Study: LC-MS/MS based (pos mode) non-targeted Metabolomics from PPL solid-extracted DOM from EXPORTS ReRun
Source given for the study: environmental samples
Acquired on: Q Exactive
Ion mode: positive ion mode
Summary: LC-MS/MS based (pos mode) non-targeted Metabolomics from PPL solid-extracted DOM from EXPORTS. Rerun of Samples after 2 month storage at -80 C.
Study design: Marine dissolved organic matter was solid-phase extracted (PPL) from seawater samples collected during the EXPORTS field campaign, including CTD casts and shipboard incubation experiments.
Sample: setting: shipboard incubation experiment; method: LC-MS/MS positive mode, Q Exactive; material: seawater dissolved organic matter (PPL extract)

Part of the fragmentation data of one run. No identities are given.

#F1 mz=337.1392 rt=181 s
74.097 → 276
138.091 → 350
145.101 → 266
157.101 → 308
159.080 → 358
161.096 → 318
173.096 → 366
175.075 → 296
185.096 → 354
189.090 → 389
203.106 → 307
213.091 → 272
217.086 → 288
227.106 → 384
231.099 → 332
245.116 → 399
255.102 → 288
273.114 → 449
277.115 → 256
291.130 → 434
319.126 → 586
337.136 → 999

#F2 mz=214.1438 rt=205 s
55.055 → 23
69.071 → 281
70.066 → 52
82.066 → 33
83.050 → 29
86.097 → 999
87.081 → 95
100.076 → 105
104.107 → 56
111.044 → 172
112.076 → 77
112.112 → 33
128.071 → 149
129.055 → 24
140.071 → 109
149.940 → 53
152.143 → 31
154.086 → 24
168.138 → 322
186.149 → 427
196.133 → 430
214.143 → 562

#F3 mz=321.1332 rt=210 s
119.086 → 554
131.085 → 467
138.091 → 491
143.085 → 686
145.101 → 616
157.101 → 627
159.080 → 518
159.117 → 669
161.096 → 616
173.096 → 791
185.096 → 508
187.075 → 534
187.112 → 831
201.091 → 999
211.110 → 543
215.106 → 801
229.083 → 710
229.121 → 854
257.117 → 991
261.114 → 545
275.129 → 965
303.126 → 738

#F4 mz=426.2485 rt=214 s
57.071 → 116
74.097 → 999
83.050 → 18
95.050 → 17
95.086 → 17
109.102 → 18
112.112 → 18
157.101 → 23
175.076 → 18
191.071 → 19
199.075 → 18
215.106 → 19
218.247 → 78
241.121 → 21
271.134 → 20
299.127 → 18
327.122 → 36
345.134 → 27
363.103 → 19
373.126 → 19
391.141 → 24
426.250 → 286

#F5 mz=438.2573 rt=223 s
74.096 → 68
219.029 → 11
249.157 → 11
278.184 → 104
310.210 → 25
377.205 → 226
406.231 → 999
438.257 → 378

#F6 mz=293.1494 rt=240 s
124.076 → 714
133.101 → 107
145.101 → 145
157.102 → 110
159.081 → 125
159.117 → 158
161.097 → 103
161.132 → 100
173.096 → 141
178.086 → 159
187.112 → 172
192.102 → 207
196.098 → 106
201.091 → 160
201.127 → 112
202.123 → 125
204.137 → 116
229.121 → 114
247.144 → 999
248.128 → 298
275.135 → 147
293.148 → 716

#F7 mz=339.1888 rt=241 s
74.097 → 249
109.065 → 130
119.086 → 115
145.101 → 115
147.081 → 123
157.101 → 126
159.080 → 130
159.117 → 145
161.095 → 135
177.092 → 125
187.112 → 164
189.092 → 118
201.092 → 140
201.128 → 120
215.106 → 166
229.122 → 200
233.117 → 127
257.118 → 116
275.129 → 224
307.163 → 242
321.134 → 132
339.191 → 999

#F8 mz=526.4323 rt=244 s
55.055 → 19
83.086 → 34
100.112 → 393
111.045 → 19
127.087 → 21
128.071 → 36
139.086 → 32
140.071 → 24
182.154 → 97
209.165 → 356
210.149 → 342
226.191 → 120
227.175 → 27
228.159 → 26
308.271 → 14
326.280 → 76
335.244 → 17
336.228 → 103
417.323 → 19
435.333 → 351
453.343 → 999

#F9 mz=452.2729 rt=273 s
57.071 → 23
71.050 → 5
74.097 → 274
105.058 → 6
113.064 → 9
113.073 → 9
218.857 → 23
391.217 → 7
392.251 → 6
420.247 → 500
452.273 → 999

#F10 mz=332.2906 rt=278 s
57.071 → 28
74.097 → 258
85.065 → 14
88.113 → 22
170.154 → 188
198.149 → 999

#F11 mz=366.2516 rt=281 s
57.071 → 44
69.070 → 13
74.097 → 473
85.065 → 13
105.047 → 10
122.073 → 25
202.159 → 14
204.115 → 250
232.110 → 999
320.153 → 10
348.146 → 12

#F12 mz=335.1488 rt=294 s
69.071 → 343
86.097 → 512
145.101 → 349
157.101 → 490
159.117 → 366
171.117 → 371
173.096 → 404
183.117 → 424
187.112 → 461
196.134 → 472
201.091 → 343
201.127 → 411
204.115 → 999
214.144 → 420
215.107 → 358
229.122 → 615
232.110 → 913
243.137 → 677
271.133 → 565
289.144 → 590
317.139 → 508
335.149 → 683

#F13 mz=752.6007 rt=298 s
83.086 → 35
100.113 → 359
111.044 → 28
128.071 → 30
139.086 → 44
140.071 → 31
182.154 → 111
209.165 → 320
210.149 → 422
218.748 → 64
226.191 → 59
227.174 → 35
228.160 → 45
309.254 → 28
326.279 → 68
336.228 → 81
435.330 → 52
436.312 → 31
452.359 → 46
552.446 → 38
661.502 → 208
679.511 → 999

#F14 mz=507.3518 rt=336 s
57.070 → 22
74.097 → 134
81.070 → 20
93.070 → 22
95.049 → 15
109.065 → 13
109.862 → 14
119.086 → 15
131.086 → 16
133.101 → 20
137.096 → 13
139.074 → 13
149.060 → 13
183.116 → 13
185.096 → 13
189.090 → 15
222.187 → 33
231.266 → 13
418.306 → 21
475.212 → 19
475.325 → 850
507.352 → 999

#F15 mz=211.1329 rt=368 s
69.070 → 53
71.050 → 166
81.070 → 60
95.086 → 75
107.085 → 48
109.064 → 55
109.101 → 36
111.044 → 220
113.059 → 51
123.081 → 999
123.116 → 44
125.096 → 162
151.112 → 155
153.091 → 820
155.085 → 33
165.127 → 117
169.100 → 68
183.116 → 49
193.121 → 84
193.158 → 40
196.125 → 36
211.132 → 822

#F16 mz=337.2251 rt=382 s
57.071 → 113
69.070 → 36
74.097 → 999
107.086 → 29
119.085 → 29
135.080 → 32
145.101 → 38
157.101 → 33
159.116 → 34
161.096 → 41
171.116 → 37
173.096 → 38
185.132 → 30
204.115 → 128
213.127 → 36
231.137 → 36
232.110 → 251
245.153 → 34
264.135 → 43
273.147 → 56
291.160 → 29
319.153 → 44

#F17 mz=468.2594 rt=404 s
53.965 → 14
57.071 → 105
74.097 → 999
98.097 → 16
212.017 → 14
218.054 → 112
234.107 → 21
245.212 → 17

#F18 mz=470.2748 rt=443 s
57.071 → 116
72.912 → 17
74.097 → 999
147.117 → 22

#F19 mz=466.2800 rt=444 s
57.071 → 105
74.097 → 999
177.845 → 14
217.992 → 109
303.327 → 29

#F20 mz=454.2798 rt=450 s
57.070 → 105
74.097 → 999
217.757 → 198
303.335 → 41

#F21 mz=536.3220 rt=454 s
57.071 → 134
70.074 → 20
74.097 → 999
74.992 → 19
83.023 → 20
182.197 → 19
217.037 → 69
217.065 → 124
229.015 → 22
257.022 → 21
303.342 → 44
340.094 → 20

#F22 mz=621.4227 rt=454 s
57.071 → 29
74.097 → 999
75.100 → 37
96.102 → 27
147.186 → 73
183.162 → 434
185.159 → 77
190.927 → 25
303.325 → 30

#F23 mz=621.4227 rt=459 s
50.015 → 26
55.086 → 25
74.097 → 999
101.127 → 31
147.186 → 96
183.163 → 399
185.160 → 121
221.800 → 53
221.821 → 33
334.936 → 30
522.216 → 28

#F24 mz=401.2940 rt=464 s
57.071 → 39
74.097 → 999
83.049 → 26
95.086 → 42
105.070 → 37
107.085 → 34
109.065 → 33
119.086 → 35
157.100 → 28
183.116 → 34
183.162 → 101
267.175 → 31
303.337 → 53
337.179 → 54

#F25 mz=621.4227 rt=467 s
57.071 → 34
74.097 → 999
75.100 → 45
118.064 → 26
147.185 → 93
150.998 → 27
183.162 → 532
185.159 → 136
225.088 → 69
263.822 → 30

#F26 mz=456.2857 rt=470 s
57.071 → 58
74.097 → 999
145.101 → 32
181.065 → 348
238.122 → 119
266.118 → 134
303.319 → 60

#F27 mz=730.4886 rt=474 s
56.915 → 22
74.097 → 999
80.001 → 20
147.186 → 106
166.071 → 20
183.162 → 677
185.160 → 119
292.228 → 34
294.226 → 23
303.331 → 40
403.292 → 31
533.504 → 28

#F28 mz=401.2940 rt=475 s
57.071 → 20
74.097 → 999
93.070 → 20
133.101 → 24
145.102 → 20
147.185 → 23
169.101 → 24
183.162 → 123
212.856 → 17
215.105 → 27
218.252 → 126
253.927 → 19
281.153 → 25
303.324 → 33

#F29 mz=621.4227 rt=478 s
74.097 → 999
78.104 → 24
147.186 → 90
183.162 → 424
185.159 → 77
303.326 → 48
401.753 → 24

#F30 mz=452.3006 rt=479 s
57.070 → 104
57.306 → 23
74.097 → 999
81.357 → 29
138.601 → 23
219.493 → 102
431.194 → 29

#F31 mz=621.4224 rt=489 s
57.070 → 35
74.097 → 999
75.100 → 38
147.186 → 63
183.162 → 410
185.158 → 100
221.795 → 61
438.671 → 21
621.419 → 130

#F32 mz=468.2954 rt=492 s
57.071 → 111
74.097 → 999
112.845 → 32
219.159 → 118
250.063 → 30

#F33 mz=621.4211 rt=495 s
56.935 → 25
57.070 → 40
69.034 → 27
69.045 → 40
69.926 → 27
74.097 → 999
75.101 → 40
96.856 → 28
114.909 → 22
147.186 → 58
183.162 → 429
185.159 → 81
303.307 → 30
303.341 → 50
621.418 → 947

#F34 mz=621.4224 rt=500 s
57.071 → 21
74.097 → 999
147.186 → 86
183.162 → 442
185.159 → 105
221.790 → 30
221.813 → 61
340.696 → 26
621.419 → 350

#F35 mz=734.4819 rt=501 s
74.097 → 999
96.938 → 53
137.177 → 45
147.186 → 101
160.912 → 55
183.162 → 357
185.160 → 385
217.777 → 296
217.802 → 92
303.326 → 74
526.862 → 52

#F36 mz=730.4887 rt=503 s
74.097 → 999
85.865 → 22
147.186 → 145
168.013 → 22
183.162 → 835
184.166 → 25
185.159 → 157
218.006 → 53
218.031 → 81
292.229 → 34
303.317 → 23
401.296 → 22

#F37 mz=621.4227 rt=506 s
63.903 → 17
74.097 → 999
147.186 → 89
183.162 → 471
185.159 → 118
339.193 → 17
432.837 → 21
621.422 → 42

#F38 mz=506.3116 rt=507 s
57.071 → 116
74.097 → 999
218.133 → 132
218.160 → 108
303.336 → 37

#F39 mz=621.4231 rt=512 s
57.070 → 29
74.097 → 999
147.185 → 84
183.162 → 472
185.159 → 155
283.892 → 27
568.895 → 29

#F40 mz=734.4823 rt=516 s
57.071 → 64
74.097 → 999
119.018 → 52
147.185 → 96
183.162 → 483
185.160 → 556
303.331 → 77
459.683 → 69
514.292 → 81

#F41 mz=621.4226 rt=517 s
57.071 → 34
69.944 → 18
74.097 → 999
74.998 → 17
75.100 → 23
101.116 → 20
123.988 → 15
147.185 → 115
183.162 → 483
185.159 → 132
219.173 → 95
245.967 → 18
303.336 → 28
355.252 → 20
536.565 → 24
621.417 → 29

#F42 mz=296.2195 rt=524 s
86.044 → 61
100.021 → 65
218.868 → 103
248.092 → 61
296.219 → 999

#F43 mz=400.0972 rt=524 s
57.071 → 110
67.912 → 21
74.097 → 999
194.926 → 21
217.775 → 156
303.310 → 31
303.343 → 29
319.328 → 22

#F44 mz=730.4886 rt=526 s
74.097 → 999
118.934 → 20
147.185 → 128
183.162 → 952
185.159 → 153
207.182 → 20
224.127 → 21
294.225 → 25
401.286 → 24
578.744 → 27
660.800 → 21

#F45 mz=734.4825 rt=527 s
74.097 → 999
114.069 → 55
147.186 → 143
183.162 → 321
185.159 → 437
284.931 → 66
398.446 → 61

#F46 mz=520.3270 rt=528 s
57.070 → 110
70.074 → 37
74.097 → 999
303.317 → 46

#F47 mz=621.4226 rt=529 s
57.071 → 28
74.097 → 999
112.060 → 27
147.186 → 75
183.162 → 450
185.159 → 145

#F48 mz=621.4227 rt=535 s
57.070 → 37
61.945 → 17
74.097 → 999
147.185 → 96
183.162 → 496
185.160 → 102
303.311 → 42
303.349 → 37
499.062 → 20

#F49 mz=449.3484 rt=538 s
57.071 → 124
74.097 → 999
94.062 → 13
209.129 → 31
225.055 → 13
275.176 → 14
292.202 → 33
293.185 → 50
302.186 → 70
358.249 → 14
376.203 → 18
376.259 → 936
394.272 → 20
449.349 → 26

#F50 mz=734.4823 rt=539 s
54.008 → 44
54.958 → 49
74.097 → 999
116.917 → 50
138.959 → 44
147.185 → 128
183.162 → 427
185.159 → 416
355.807 → 44
394.109 → 48
558.344 → 57
694.414 → 55

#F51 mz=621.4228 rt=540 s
53.902 → 19
74.097 → 999
147.185 → 76
183.162 → 465
185.159 → 131
432.079 → 22

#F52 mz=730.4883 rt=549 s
56.943 → 21
70.928 → 23
74.097 → 999
126.926 → 29
147.186 → 135
151.087 → 26
183.162 → 745
185.159 → 112
292.226 → 30
351.279 → 29
357.232 → 23
362.242 → 23
406.166 → 28

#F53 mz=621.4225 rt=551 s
74.097 → 999
75.100 → 30
140.095 → 20
143.878 → 20
147.185 → 108
183.162 → 417
185.096 → 22
185.160 → 103
213.903 → 21
219.891 → 51
219.917 → 62
291.313 → 22
303.340 → 25
496.665 → 22

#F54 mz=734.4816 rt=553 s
74.097 → 999
83.100 → 42
111.107 → 41
135.121 → 50
145.964 → 42
147.186 → 109
183.162 → 429
185.160 → 444

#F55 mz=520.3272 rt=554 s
57.071 → 108
74.097 → 999
159.117 → 38
217.983 → 235
303.340 → 48
515.734 → 39

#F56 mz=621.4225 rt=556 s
56.951 → 30
74.097 → 999
80.894 → 31
84.035 → 25
125.997 → 29
147.185 → 99
155.151 → 25
183.162 → 558
185.159 → 146
218.788 → 48
218.814 → 123
409.726 → 35
453.300 → 27
499.178 → 30

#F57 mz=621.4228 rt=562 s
55.952 → 17
55.958 → 19
57.071 → 18
74.097 → 999
145.078 → 19
147.186 → 70
158.093 → 18
183.162 → 445
185.158 → 107
220.807 → 46
475.075 → 21
546.900 → 18

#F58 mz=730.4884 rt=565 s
57.070 → 26
74.097 → 999
147.185 → 137
183.162 → 877
185.160 → 175
216.046 → 24
222.280 → 61
292.227 → 54
315.238 → 23
368.085 → 23
501.595 → 23

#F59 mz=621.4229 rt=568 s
55.916 → 17
74.097 → 999
147.185 → 73
183.162 → 460
185.159 → 124
221.763 → 20
221.787 → 54
225.962 → 20
508.790 → 20

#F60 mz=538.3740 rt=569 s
57.070 → 132
74.097 → 999
218.224 → 138
218.250 → 122

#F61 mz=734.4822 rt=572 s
74.097 → 999
105.956 → 38
147.186 → 70
173.940 → 41
183.162 → 302
185.159 → 237
303.340 → 67

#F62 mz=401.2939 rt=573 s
55.051 → 27
57.071 → 51
69.002 → 29
74.097 → 999
123.079 → 36
147.185 → 39
165.179 → 32
183.162 → 104
217.026 → 331
250.854 → 29
303.311 → 48
343.132 → 106

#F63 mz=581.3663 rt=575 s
74.097 → 211
97.112 → 30
188.090 → 34
303.333 → 67
487.418 → 34
499.718 → 34
581.367 → 999
